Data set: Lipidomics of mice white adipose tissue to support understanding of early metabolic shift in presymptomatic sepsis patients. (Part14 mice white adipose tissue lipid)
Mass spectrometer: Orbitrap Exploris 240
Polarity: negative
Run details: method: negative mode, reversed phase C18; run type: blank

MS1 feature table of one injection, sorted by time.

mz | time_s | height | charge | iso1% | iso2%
631.821 | 1069 | 2.4e4 | - | - | -
453.941 | 1069 | 2.3e4 | - | - | -
698.798 | 1070 | 2.4e4 | - | - | -
953.234 | 1071 | 3.2e4 | - | - | -
581.526 | 1071 | 3.0e4 | - | - | -
420.899 | 1071 | 2.9e4 | - | - | -
383.143 | 1071 | 2.8e4 | - | - | -
769.797 | 1071 | 2.3e4 | - | - | -
591.837 | 1071 | 3.3e4 | - | - | -
638.826 | 1071 | 2.6e4 | - | - | -
747.806 | 1071 | 2.6e4 | - | - | -
720.791 | 1071 | 2.4e4 | - | - | -
608.193 | 1071 | 2.4e4 | - | - | -
317.927 | 1071 | 2.3e4 | - | - | -
458.129 | 1072 | 2.5e4 | - | - | -
627.804 | 1073 | 2.4e4 | - | - | -
760.775 | 1073 | 2.4e4 | - | - | -
667.858 | 1073 | 4.3e4 | - | - | -
236.929 | 1073 | 2.9e4 | - | - | -
257.919 | 1074 | 3.1e4 | - | - | -
704.814 | 1074 | 3.0e4 | - | - | -
589.842 | 1074 | 3.0e4 | - | - | -
250.145 | 1074 | 2.7e4 | - | - | -
727.813 | 1075 | 3.3e4 | - | - | -
809.849 | 1075 | 2.7e4 | - | - | -
320.904 | 1075 | 2.4e4 | - | - | -
854.830 | 1075 | 3.2e4 | - | - | -
666.060 | 1075 | 2.7e4 | - | - | -
368.906 | 1075 | 2.6e4 | - | - | -
543.845 | 1077 | 2.7e4 | - | - | -
434.892 | 1077 | 2.5e4 | - | - | -
730.818 | 1077 | 3.3e4 | - | - | -
433.871 | 1077 | 2.9e4 | - | - | -
620.810 | 1078 | 2.5e4 | - | - | -
803.833 | 1079 | 2.4e4 | - | - | -
656.814 | 1079 | 2.4e4 | - | - | -
203.060 | 1079 | 2.3e4 | - | - | -
274.982 | 1079 | 2.8e4 | - | - | -
634.891 | 1079 | 2.7e4 | - | - | -
517.112 | 1079 | 2.7e4 | - | - | -
571.869 | 1080 | 2.8e4 | - | - | -
462.879 | 1080 | 2.6e4 | - | - | -
228.964 | 1080 | 2.4e4 | - | - | -
256.955 | 1080 | 2.5e4 | - | - | -
589.841 | 1082 | 2.9e4 | - | - | -
253.965 | 1082 | 2.8e4 | - | - | -
341.108 | 1082 | 3.2e4 | - | - | -
735.844 | 1082 | 2.9e4 | - | - | -
206.942 | 1082 | 2.7e4 | - | - | -
445.085 | 1082 | 2.4e4 | - | - | -
417.925 | 1082 | 2.3e4 | - | - | -
656.160 | 1083 | 3.2e4 | - | - | -
712.838 | 1084 | 2.8e4 | - | - | -
808.833 | 1084 | 3.4e4 | - | - | -
679.818 | 1084 | 2.7e4 | - | - | -
508.123 | 1084 | 2.6e4 | - | - | -
556.874 | 1084 | 2.6e4 | - | - | -
608.192 | 1084 | 2.5e4 | - | - | -
453.925 | 1085 | 2.4e4 | - | - | -
594.168 | 1086 | 2.5e4 | - | - | -
259.897 | 1086 | 2.7e4 | - | - | -
656.813 | 1086 | 2.5e4 | - | - | -
720.789 | 1086 | 2.4e4 | - | - | -
592.854 | 1087 | 2.4e4 | - | - | -
438.874 | 1088 | 2.8e4 | - | - | -
620.810 | 1088 | 2.4e4 | - | - | -
322.872 | 1088 | 2.4e4 | - | - | -
952.235 | 1088 | 3.9e4 | - | - | -
798.805 | 1088 | 2.8e4 | - | - | -
206.942 | 1088 | 2.4e4 | - | - | -
515.133 | 1088 | 2.3e4 | - | - | -
370.886 | 1090 | 3.9e4 | - | - | -
776.814 | 1090 | 3.2e4 | - | - | -
657.829 | 1090 | 3.0e4 | - | - | -
277.067 | 1090 | 2.8e4 | - | - | -
466.161 | 1090 | 2.7e4 | - | - | -
324.869 | 1090 | 2.4e4 | - | - | -
463.114 | 1090 | 2.7e4 | - | - | -
297.908 | 1090 | 2.6e4 | - | - | -
245.893 | 1090 | 2.5e4 | - | - | -
223.839 | 1090 | 2.4e4 | - | - | -
485.911 | 1090 | 2.4e4 | - | - | -
757.836 | 1091 | 2.5e4 | - | - | -
692.791 | 1092 | 3.9e4 | - | - | -
253.965 | 1092 | 2.6e4 | - | - | -
860.847 | 1092 | 2.6e4 | - | - | -
356.910 | 1092 | 2.4e4 | - | - | -
751.818 | 1092 | 2.4e4 | - | - | -
732.177 | 1092 | 2.3e4 | - | - | -
449.855 | 1093 | 2.8e4 | - | - | -
380.159 | 1094 | 2.7e4 | - | - | -
453.867 | 1094 | 2.6e4 | - | - | -
611.832 | 1094 | 2.5e4 | - | - | -
526.218 | 1094 | 2.3e4 | - | - | -
701.809 | 1095 | 3.6e4 | - | - | -
521.854 | 1095 | 2.6e4 | - | - | -
725.814 | 1095 | 2.5e4 | - | - | -
619.224 | 1095 | 2.5e4 | - | - | -
626.798 | 1095 | 2.5e4 | - | - | -
517.842 | 1096 | 3.0e4 | - | - | -
584.815 | 1096 | 2.9e4 | - | - | -
433.872 | 1096 | 2.5e4 | - | - | -
571.869 | 1096 | 3.0e4 | - | - | -
734.829 | 1096 | 2.7e4 | - | - | -
427.861 | 1096 | 2.3e4 | - | - | -
597.135 | 1097 | 2.5e4 | - | - | -
495.849 | 1098 | 2.4e4 | - | - | -
227.493 | 1098 | 2.8e4 | - | - | -
259.897 | 1098 | 2.7e4 | - | - | -
508.122 | 1098 | 2.7e4 | - | - | -
732.176 | 1098 | 2.3e4 | - | - | -
583.118 | 1099 | 2.5e4 | - | - | -
256.939 | 1099 | 2.3e4 | - | - | -
485.886 | 1100 | 2.9e4 | - | - | -
705.822 | 1100 | 2.8e4 | - | - | -
385.938 | 1100 | 2.6e4 | - | - | -
809.850 | 1100 | 2.4e4 | - | - | -
297.908 | 1100 | 2.4e4 | - | - | -
531.883 | 1101 | 4.4e4 | - | - | -
660.840 | 1101 | 2.9e4 | - | - | -
355.158 | 1101 | 2.4e4 | - | - | -
648.854 | 1102 | 2.9e4 | - | - | -
388.891 | 1102 | 2.7e4 | - | - | -
543.873 | 1102 | 2.6e4 | - | - | -
419.320 | 1102 | 2.5e4 | - | - | -
266.968 | 1102 | 4.0e4 | - | - | -
735.845 | 1102 | 2.9e4 | - | - | -
274.982 | 1102 | 2.4e4 | - | - | -
219.863 | 1103 | 2.7e4 | - | - | -
626.548 | 1103 | 2.4e4 | - | - | -
271.228 | 1103 | 2.3e4 | - | - | -
543.845 | 1103 | 3.0e4 | - | - | -
475.886 | 1103 | 2.7e4 | - | - | -
466.161 | 1103 | 2.7e4 | - | - | -
799.820 | 1103 | 2.4e4 | - | - | -
760.776 | 1104 | 2.4e4 | - | - | -
410.957 | 1104 | 2.3e4 | - | - | -
358.860 | 1105 | 2.3e4 | - | - | -
692.790 | 1105 | 3.0e4 | - | - | -
254.101 | 1105 | 3.0e4 | - | - | -
798.806 | 1105 | 2.9e4 | - | - | -
776.815 | 1105 | 2.5e4 | - | - | -
757.836 | 1105 | 2.4e4 | - | - | -
521.913 | 1107 | 2.9e4 | - | - | -
652.803 | 1107 | 2.5e4 | - | - | -
218.817 | 1107 | 2.5e4 | - | - | -
679.820 | 1107 | 2.4e4 | - | - | -
677.545 | 1107 | 2.3e4 | - | - | -
515.113 | 1108 | 2.3e4 | - | - | -
653.816 | 1109 | 3.4e4 | - | - | -
342.008 | 1109 | 3.0e4 | - | - | -
431.857 | 1109 | 2.8e4 | - | - | -
302.899 | 1109 | 2.4e4 | - | - | -
554.891 | 1109 | 2.8e4 | - | - | -
264.934 | 1109 | 2.7e4 | - | - | -
596.164 | 1109 | 2.5e4 | - | - | -
521.854 | 1109 | 2.4e4 | - | - | -
436.895 | 1110 | 2.7e4 | - | - | -
589.842 | 1111 | 3.0e4 | - | - | -
327.180 | 1111 | 2.8e4 | - | - | -
341.109 | 1111 | 2.7e4 | - | - | -
417.899 | 1111 | 2.6e4 | - | - | -
552.120 | 1111 | 2.5e4 | - | - | -
597.134 | 1111 | 2.3e4 | - | - | -
721.803 | 1112 | 3.5e4 | - | - | -
584.815 | 1112 | 3.3e4 | - | - | -
299.960 | 1112 | 2.5e4 | - | - | -
422.230 | 1113 | 3.4e4 | - | - | -
449.855 | 1113 | 2.9e4 | - | - | -
331.979 | 1113 | 2.9e4 | - | - | -
350.955 | 1113 | 2.6e4 | - | - | -
660.841 | 1113 | 2.4e4 | - | - | -
405.267 | 1113 | 2.4e4 | - | - | -
526.218 | 1114 | 2.7e4 | - | - | -
619.223 | 1114 | 2.4e4 | - | - | -
517.112 | 1115 | 2.5e4 | - | - | -
410.956 | 1115 | 2.5e4 | - | - | -
485.886 | 1115 | 3.3e4 | - | - | -
569.846 | 1115 | 2.8e4 | - | - | -
453.925 | 1116 | 3.2e4 | - | - | -
322.893 | 1116 | 2.7e4 | - | - | -
772.802 | 1117 | 3.4e4 | - | - | -
232.932 | 1117 | 3.4e4 | - | - | -
637.833 | 1117 | 2.5e4 | - | - | -
591.837 | 1117 | 3.0e4 | - | - | -
638.824 | 1117 | 2.5e4 | - | - | -
346.018 | 1117 | 2.5e4 | - | - | -
747.805 | 1118 | 2.7e4 | - | - | -
556.874 | 1118 | 2.6e4 | - | - | -
427.862 | 1118 | 2.4e4 | - | - | -
449.312 | 1119 | 4.8e4 | - | - | -
298.156 | 1119 | 4.3e4 | - | - | -
808.834 | 1119 | 2.9e4 | - | - | -
297.908 | 1119 | 2.8e4 | - | - | -
385.939 | 1120 | 2.9e4 | - | - | -
620.809 | 1120 | 2.9e4 | - | - | -
227.492 | 1120 | 2.6e4 | - | - | -
225.025 | 1120 | 2.5e4 | - | - | -
561.840 | 1120 | 2.4e4 | - | - | -
506.132 | 1121 | 3.5e4 | - | - | -
